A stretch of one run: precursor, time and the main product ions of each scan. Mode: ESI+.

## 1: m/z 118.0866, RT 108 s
         M/Z      rel_int
    118.0859          100
     90.8762           11

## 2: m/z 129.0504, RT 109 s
         M/Z      rel_int
    129.0526           69
    111.0833           88
    109.0207          100

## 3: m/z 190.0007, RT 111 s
         M/Z      rel_int
    173.1127           39
    173.0761            8
    171.1020           47
    169.8354           25
    167.9984           86
    167.9726           41
    162.0762           35
    162.0029           42
    143.9964          100
    135.0811           52
    125.9883           31
    121.0681           64
    113.9425           47
    102.0535           56
     81.9264           54

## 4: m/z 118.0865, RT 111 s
         M/Z      rel_int
    118.5073            4
    118.0870          100
    117.9625           12
    116.9671           17

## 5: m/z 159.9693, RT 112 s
         M/Z      rel_int
    141.9787           33
    141.9593           49
    141.0914          100
    134.0618           37
    129.9756           46
    113.9595           41
    112.9727           34
     81.0721           50

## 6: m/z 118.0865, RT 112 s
         M/Z      rel_int
    118.0862          100
    106.6837           31

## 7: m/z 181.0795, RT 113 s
         M/Z      rel_int
    181.0835          100
    177.9774           31
    166.9975           28
    165.0866           33
    164.9384           13
    163.1003           48
    162.8719           39
    159.9707           64
    156.1386           42
    141.9540           33
    133.0303           30
    121.0615           36
    113.9637           31

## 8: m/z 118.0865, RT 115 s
         M/Z      rel_int
    118.0858          100
     88.9160           21

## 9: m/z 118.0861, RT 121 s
         M/Z      rel_int
    118.0877          100
    100.0392           21

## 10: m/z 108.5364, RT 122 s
         M/Z      rel_int
    102.6085            5
     98.5095          100
     97.5122           34
     96.0063           39

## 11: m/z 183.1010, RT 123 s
         M/Z      rel_int
    183.1033           76
    177.9773           64
    174.0529           43
    165.0901           68
    162.0028           51
    159.9705          100
    147.9932           37
    141.9577           43
    135.0834           36
    132.0918           45
    131.9731           35
    113.9686           43
    113.0593           35
    109.0975           35
    109.0622           78
     97.0652           41
     85.0651           38
     81.0723           40

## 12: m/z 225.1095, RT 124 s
         M/Z      rel_int
    219.0918           54
    208.1075           97
    202.0863           82
    202.0439           58
    189.1317           89
    167.1105           98
    159.9685          100
    141.9664           82
    135.1134           70
    131.9708           79

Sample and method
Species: Homo sapiens
MS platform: maXis
Time: week 5.5
Treatment: common beauty products applied
Clinical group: healthy
Method: C18 positive ESI, maXis Q-TOF
Material: skin swab, Arm
Dataset: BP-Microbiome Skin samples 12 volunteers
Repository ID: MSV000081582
